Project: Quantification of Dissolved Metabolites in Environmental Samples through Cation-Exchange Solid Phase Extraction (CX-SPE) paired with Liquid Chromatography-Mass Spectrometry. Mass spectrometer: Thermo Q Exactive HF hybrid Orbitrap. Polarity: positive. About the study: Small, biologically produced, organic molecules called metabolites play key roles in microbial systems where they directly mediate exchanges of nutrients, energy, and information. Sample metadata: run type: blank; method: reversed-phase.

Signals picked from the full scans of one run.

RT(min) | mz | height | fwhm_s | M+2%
12.27 | 102.092 | 2.0e5 | 16 | -
12.28 | 181.014 | 8.3e4 | 2 | -
12.29 | 95.050 | 1.6e5 | 9 | -
12.31 | 91.030 | 1.3e5 | 11 | -
12.33 | 479.096 | 2.2e5 | 4 | 12
12.34 | 94.546 | 1.2e5 | 13 | -
12.35 | 124.041 | 8.5e4 | 3 | -
12.38 | 310.311 | 4.7e5 | 3 | -
12.38 | 181.015 | 9.2e4 | 7 | -
12.44 | 91.030 | 1.4e5 | 7 | -
12.46 | 181.014 | 9.0e4 | 6 | -
12.49 | 102.092 | 1.9e5 | 3 | -
12.50 | 188.563 | 2.3e5 | 4 | -
12.50 | 462.343 | 9.9e4 | 3 | -
12.50 | 124.041 | 7.9e4 | 9 | -
12.51 | 334.311 | 8.0e4 | 4 | -
12.52 | 554.177 | 1.9e5 | 2 | 27
12.53 | 181.014 | 8.6e4 | 2 | -
12.55 | 188.563 | 2.2e5 | 2 | -
12.55 | 94.546 | 1.0e5 | 7 | -
12.56 | 102.092 | 1.9e5 | 6 | -
12.56 | 124.041 | 7.6e4 | 6 | -
12.58 | 188.564 | 2.1e5 | 4 | -
12.58 | 200.008 | 2.4e5 | 388 | -
12.59 | 226.180 | 2.9e5 | 3 | -
12.59 | 431.385 | 1.7e5 | 3 | -
12.59 | 405.279 | 1.2e5 | 3 | -
12.59 | 209.154 | 1.1e5 | 3 | -
12.59 | 408.309 | 9.1e4 | 3 | -
12.62 | 298.311 | 1.2e5 | 5 | -
12.62 | 384.326 | 3.2e5 | 3 | -
12.64 | 508.422 | 1.3e5 | 3 | -
12.66 | 102.092 | 1.9e5 | 6 | -
12.67 | 124.041 | 7.8e4 | 6 | -
12.67 | 188.564 | 2.0e5 | 3 | -
12.67 | 181.015 | 9.3e4 | 10 | -
12.68 | 91.030 | 1.4e5 | 17 | -
12.69 | 395.277 | 4.2e5 | 3 | -
12.69 | 390.322 | 1.1e5 | 3 | -
12.70 | 283.263 | 8.3e4 | 4 | -
12.72 | 244.191 | 3.4e5 | 3 | -
12.72 | 464.395 | 2.5e5 | 3 | -
12.72 | 431.385 | 2.1e5 | 3 | -
12.72 | 209.154 | 1.5e5 | 3 | -
12.72 | 384.348 | 1.3e5 | 4 | -
12.72 | 198.185 | 9.3e4 | 3 | -
12.72 | 226.180 | 3.2e5 | 4 | -
12.72 | 408.309 | 1.0e5 | 4 | -
12.73 | 130.533 | 2.1e5 | 222 | -
12.74 | 181.048 | 1.4e5 | 328 | -
12.74 | 410.363 | 9.4e4 | 4 | -
12.75 | 109.023 | 3.4e5 | 374 | -
12.75 | 326.378 | 1.1e5 | 9 | -
12.77 | 336.326 | 5.2e5 | 3 | -
12.78 | 102.092 | 2.1e5 | 12 | -
12.80 | 420.369 | 2.7e5 | 3 | -
12.83 | 124.041 | 8.3e4 | 7 | -
12.86 | 490.411 | 1.4e5 | 3 | -
12.87 | 188.564 | 2.3e5 | 12 | -
12.87 | 378.222 | 1.0e5 | 4 | -
12.87 | 386.342 | 3.3e5 | 4 | -
12.90 | 188.564 | 2.3e5 | 8 | -
12.90 | 124.041 | 8.0e4 | 7 | -
12.92 | 371.316 | 1.3e5 | 3 | -
12.92 | 421.293 | 2.5e5 | 4 | -
12.93 | 138.995 | 1.8e5 | 431 | -
12.93 | 468.442 | 1.2e5 | 4 | -
12.93 | 416.338 | 1.2e5 | 4 | -
12.93 | 91.030 | 1.4e5 | 14 | -
12.94 | 326.378 | 1.5e5 | 5 | -
12.95 | 446.385 | 1.6e5 | 3 | -
12.95 | 181.015 | 1.2e5 | 15 | -
12.97 | 216.096 | 1.1e5 | 39 | -
13.00 | 94.546 | 1.2e5 | 15 | -
13.02 | 188.563 | 2.0e5 | 7 | -
13.05 | 555.338 | 1.0e5 | 3 | -
13.06 | 510.280 | 2.8e5 | 3 | 8
13.07 | 124.041 | 7.8e4 | 7 | -
13.07 | 383.400 | 2.0e5 | 3 | -
13.07 | 95.050 | 1.4e5 | 96 | -
13.08 | 422.295 | 2.4e5 | 3 | -
13.08 | 102.092 | 2.2e5 | 11 | -
13.08 | 360.324 | 1.4e5 | 3 | -
13.08 | 463.321 | 1.3e5 | 3 | -
13.08 | 453.292 | 8.2e4 | 2 | -
13.08 | 321.315 | 3.7e5 | 3 | -
13.08 | 111.541 | 2.6e5 | 12 | -
13.08 | 224.012 | 1.4e5 | 319 | -
13.08 | 237.661 | 1.2e5 | 3 | -
13.08 | 222.504 | 8.3e4 | 5 | -
13.09 | 181.014 | 1.2e5 | 7 | -
13.09 | 111.522 | 7.9e4 | 12 | -
13.09 | 413.266 | 1.9e5 | 3 | -
13.09 | 436.343 | 1.7e5 | 3 | -
13.11 | 143.060 | 2.1e5 | 267 | -
13.12 | 392.238 | 2.3e5 | 3 | -
13.13 | 205.017 | 1.9e5 | 221 | -
13.13 | 181.014 | 1.1e5 | 2 | -
13.14 | 628.196 | 1.4e5 | 3 | -
13.15 | 91.030 | 1.3e5 | 2 | -
13.17 | 181.014 | 1.1e5 | 2 | -
13.18 | 102.092 | 2.0e5 | 31 | -
13.18 | 91.030 | 1.2e5 | 2 | -
13.20 | 94.546 | 1.0e5 | 13 | -
13.21 | 91.030 | 1.4e5 | 2 | -
13.21 | 423.308 | 1.9e5 | 3 | -
13.22 | 181.015 | 1.1e5 | 5 | -
13.22 | 352.358 | 9.2e4 | 3 | -
13.22 | 492.427 | 8.2e4 | 3 | -
13.27 | 188.564 | 2.1e5 | 15 | -
13.28 | 181.015 | 1.1e5 | 2 | -
13.30 | 448.400 | 7.8e4 | 3 | -
13.38 | 188.563 | 1.8e5 | 3 | -
13.38 | 181.014 | 1.1e5 | 2 | -
13.40 | 91.030 | 1.4e5 | 13 | -
13.44 | 188.563 | 1.7e5 | 2 | -
13.46 | 91.030 | 1.5e5 | 3 | -
13.48 | 419.316 | 3.8e5 | 8 | -
13.48 | 188.564 | 1.7e5 | 8 | -
13.48 | 216.097 | 1.1e5 | 107 | -
13.48 | 441.298 | 9.4e4 | 8 | -
13.49 | 340.358 | 5.2e5 | 3 | -
13.49 | 181.014 | 1.2e5 | 5 | -
13.49 | 464.374 | 8.3e4 | 8 | -
13.58 | 94.546 | 1.0e5 | 25 | -
13.59 | 91.030 | 1.5e5 | 8 | -
13.62 | 91.030 | 1.3e5 | 2 | -
13.63 | 181.014 | 1.3e5 | 9 | -
13.65 | 433.332 | 2.0e5 | 6 | -
13.67 | 702.214 | 1.2e5 | 2 | 35
13.69 | 91.030 | 1.4e5 | 6 | -
13.73 | 181.015 | 1.2e5 | 5 | -
13.73 | 368.154 | 1.2e5 | 3 | -
13.75 | 188.564 | 2.0e5 | 42 | -
13.77 | 181.015 | 1.2e5 | 2 | -
13.81 | 102.092 | 2.0e5 | 33 | -
13.83 | 91.030 | 1.5e5 | 10 | -
13.84 | 447.347 | 8.1e4 | 7 | -
13.85 | 181.014 | 1.3e5 | 6 | -
13.87 | 553.390 | 1.2e5 | 2 | -
13.87 | 576.466 | 7.7e4 | 3 | -
13.97 | 181.015 | 1.3e5 | 12 | -
13.97 | 368.389 | 1.1e5 | 4 | -
14.03 | 139.988 | 2.1e5 | 289 | -
14.04 | 670.469 | 8.7e4 | 3 | -
14.04 | 91.030 | 1.4e5 | 8 | -
14.09 | 91.030 | 1.4e5 | 4 | -
14.12 | 776.233 | 9.2e4 | 2 | 54
14.14 | 91.030 | 1.4e5 | 3 | -
14.16 | 564.430 | 1.1e5 | 3 | -
14.16 | 141.983 | 9.6e4 | 173 | -
14.19 | 181.014 | 1.3e5 | 5 | -
14.20 | 91.030 | 1.4e5 | 2 | -
14.20 | 484.473 | 1.3e5 | 5 | -
14.22 | 214.943 | 1.5e5 | 295 | -
14.23 | 91.030 | 1.3e5 | 5 | -
14.26 | 536.166 | 3.2e5 | 3 | 23
14.26 | 181.015 | 1.4e5 | 5 | -
14.29 | 188.564 | 1.3e5 | 5 | -
14.31 | 181.015 | 1.3e5 | 2 | -
14.36 | 91.030 | 1.6e5 | 6 | -
14.40 | 91.030 | 1.4e5 | 3 | -
14.40 | 188.564 | 1.3e5 | 17 | -
14.41 | 559.518 | 2.8e5 | 3 | -
14.41 | 582.594 | 2.0e5 | 3 | -
14.42 | 181.015 | 1.4e5 | 16 | -
14.45 | 112.018 | 2.7e5 | 236 | -
14.47 | 91.030 | 1.3e5 | 4 | -
14.49 | 598.182 | 8.9e4 | 2 | 26
14.49 | 447.347 | 8.7e4 | 1 | -
14.50 | 513.508 | 1.6e5 | 12 | -
14.53 | 91.030 | 1.3e5 | 2 | -
14.53 | 850.252 | 8.4e4 | 2 | 63
14.55 | 91.030 | 1.2e5 | 1 | -
14.60 | 91.030 | 1.3e5 | 4 | -
14.61 | 318.210 | 2.3e5 | 3 | -
14.61 | 553.369 | 1.3e5 | 4 | -
14.62 | 105.045 | 1.0e5 | 336 | -
14.63 | 91.030 | 1.3e5 | 5 | -
14.67 | 391.284 | 3.9e5 | 1 | -
14.67 | 447.347 | 1.8e5 | 1 | -
14.68 | 132.531 | 1.9e5 | 195 | -
14.70 | 199.988 | 1.1e5 | 2 | -
14.70 | 188.563 | 1.0e5 | 29 | -
14.71 | 131.534 | 4.9e5 | 220 | -
14.71 | 210.113 | 1.1e5 | 349 | -
14.72 | 91.030 | 1.3e5 | 2 | -
14.72 | 610.185 | 3.0e5 | 3 | 33
14.72 | 216.940 | 9.9e4 | 229 | -
14.76 | 447.347 | 1.9e5 | 2 | -
14.77 | 587.549 | 2.2e5 | 4 | -
14.77 | 610.625 | 1.2e5 | 4 | -
14.80 | 91.030 | 1.2e5 | 4 | -
14.82 | 391.284 | 4.9e5 | 1 | -
14.82 | 447.347 | 2.8e5 | 2 | -
14.85 | 216.096 | 8.3e4 | 9 | -
14.87 | 685.436 | 4.2e5 | 3 | 10
14.87 | 181.015 | 1.4e5 | 82 | -
14.87 | 412.744 | 1.1e5 | 2 | -
14.91 | 316.155 | 8.2e4 | 273 | -
14.93 | 91.030 | 1.3e5 | 3 | -
14.96 | 231.875 | 1.1e5 | 161 | -
14.98 | 110.522 | 1.4e5 | 21 | -
14.98 | 91.030 | 1.2e5 | 3 | -
15.03 | 447.347 | 7.9e4 | 1 | -
15.09 | 91.030 | 1.3e5 | 6 | -
15.10 | 593.599 | 1.9e5 | 5 | -
15.11 | 684.204 | 1.3e5 | 3 | 35
15.11 | 594.602 | 8.1e4 | 5 | -
15.16 | 679.432 | 1.4e5 | 3 | -
15.19 | 91.030 | 1.3e5 | 7 | -
15.20 | 233.872 | 9.8e4 | 155 | -
15.30 | 647.459 | 4.6e5 | 3 | 12
15.33 | 91.030 | 1.3e5 | 14 | -
15.37 | 110.522 | 9.5e4 | 3 | -
15.39 | 110.522 | 1.1e5 | 2 | -
15.48 | 91.030 | 1.2e5 | 86 | -
15.55 | 110.522 | 9.1e4 | 3 | -
15.56 | 209.107 | 1.6e5 | 366 | -
15.58 | 110.522 | 7.8e4 | 2 | -
15.61 | 264.160 | 1.4e5 | 324 | -
15.63 | 132.048 | 1.3e5 | 369 | -
15.68 | 110.522 | 8.2e4 | 5 | -
15.74 | 107.050 | 4.3e5 | 469 | -
15.85 | 101.116 | 3.1e5 | 370 | -
15.85 | 155.154 | 2.6e5 | 371 | -
15.85 | 568.567 | 2.3e5 | 7 | -
15.87 | 152.107 | 2.4e5 | 415 | -
15.91 | 415.212 | 1.0e5 | 261 | -
16.23 | 144.982 | 5.2e5 | 317 | -
16.23 | 132.102 | 2.1e5 | 333 | -
16.56 | 223.988 | 2.5e5 | 610 | -
16.77 | 824.771 | 1.2e5 | 20 | 17
16.78 | 187.126 | 3.0e5 | 362 | -
16.87 | 432.239 | 1.2e5 | 223 | -
16.95 | 162.907 | 9.6e4 | 109 | -
16.97 | 229.068 | 2.1e5 | 220 | -
17.02 | 260.149 | 3.8e5 | 237 | -
17.03 | 852.802 | 1.0e5 | 25 | -
17.23 | 250.178 | 1.2e5 | 116 | -
17.34 | 228.084 | 1.5e5 | 170 | -
17.36 | 282.131 | 5.0e5 | 146 | -
17.36 | 214.180 | 1.0e5 | 184 | -
17.84 | 94.066 | 4.0e5 | 199 | -
17.91 | 214.122 | 7.7e4 | 146 | -
17.93 | 122.097 | 3.8e5 | 220 | -
17.94 | 146.980 | 2.3e5 | 290 | -
17.94 | 108.081 | 2.0e5 | 166 | -
17.94 | 397.090 | 9.5e4 | 84 | -
17.94 | 395.241 | 8.3e4 | 74 | -
17.94 | 233.111 | 9.4e4 | 219 | -
17.94 | 365.230 | 7.9e4 | 75 | -
17.96 | 392.134 | 7.7e4 | 145 | -
17.97 | 129.102 | 5.1e5 | 1 | -
17.97 | 113.091 | 4.7e5 | 1 | -
17.97 | 114.092 | 4.7e5 | 2 | -
17.97 | 206.140 | 4.5e5 | 1 | -
17.97 | 204.124 | 4.4e5 | 2 | -
17.97 | 123.092 | 4.1e5 | 2 | -
17.97 | 182.165 | 4.0e5 | 1 | -
17.97 | 137.107 | 3.9e5 | 2 | -
17.97 | 138.995 | 3.9e5 | 2 | -
17.97 | 168.150 | 3.8e5 | 1 | -
17.97 | 191.129 | 3.7e5 | 1 | -
17.97 | 217.120 | 3.7e5 | 2 | -
17.97 | 156.113 | 3.1e5 | 1 | -
17.97 | 183.124 | 3.1e5 | 1 | -
17.97 | 152.101 | 2.9e5 | 1 | -
17.97 | 233.151 | 2.9e5 | 1 | -
17.97 | 195.160 | 2.8e5 | 1 | -
17.97 | 208.156 | 2.7e5 | 1 | -
17.97 | 162.103 | 2.5e5 | 2 | -
17.97 | 182.129 | 2.5e5 | 1 | -
17.97 | 210.135 | 2.4e5 | 1 | -
17.97 | 101.108 | 2.4e5 | 2 | -
17.97 | 98.097 | 2.4e5 | 1 | -
17.97 | 196.156 | 2.2e5 | 2 | -
17.97 | 158.129 | 2.2e5 | 1 | -
17.97 | 221.151 | 2.2e5 | 1 | -
17.97 | 247.166 | 2.1e5 | 2 | -
17.97 | 219.160 | 2.1e5 | 1 | -
17.97 | 205.145 | 2.1e5 | 1 | -
17.97 | 203.104 | 2.1e5 | 1 | -
17.97 | 142.134 | 2.0e5 | 2 | -
17.97 | 166.109 | 2.0e5 | 2 | -
17.97 | 117.102 | 1.9e5 | 1 | -
17.97 | 222.135 | 1.9e5 | 1 | -
17.97 | 261.182 | 1.9e5 | 1 | -
17.97 | 170.129 | 1.9e5 | 1 | -
17.97 | 234.171 | 1.9e5 | 1 | -
17.97 | 221.176 | 1.8e5 | 1 | -
17.97 | 235.166 | 1.8e5 | 1 | -
17.97 | 236.114 | 1.8e5 | 1 | -
17.97 | 233.114 | 1.8e5 | 1 | -
17.97 | 147.079 | 1.7e5 | 1 | -
17.97 | 144.113 | 1.7e5 | 1 | -
17.97 | 224.114 | 1.7e5 | 2 | -
17.97 | 236.187 | 1.6e5 | 1 | -
17.97 | 249.146 | 1.6e5 | 1 | -
17.97 | 247.130 | 1.5e5 | 1 | -
17.97 | 209.140 | 1.5e5 | 1 | -
17.97 | 141.077 | 1.5e5 | 1 | -
17.97 | 235.130 | 1.5e5 | 1 | -
17.97 | 197.140 | 1.5e5 | 1 | -
17.97 | 275.198 | 1.3e5 | 1 | -
17.97 | 236.151 | 1.2e5 | 1 | -
17.97 | 197.176 | 1.1e5 | 1 | -
17.98 | 219.135 | 4.3e5 | 1 | -
17.98 | 195.124 | 2.4e5 | 2 | -
17.98 | 258.147 | 1.6e5 | 2 | -
17.98 | 245.151 | 1.6e5 | 1 | -
17.98 | 215.104 | 1.2e5 | 1 | -
17.99 | 165.983 | 3.5e5 | 2 | -
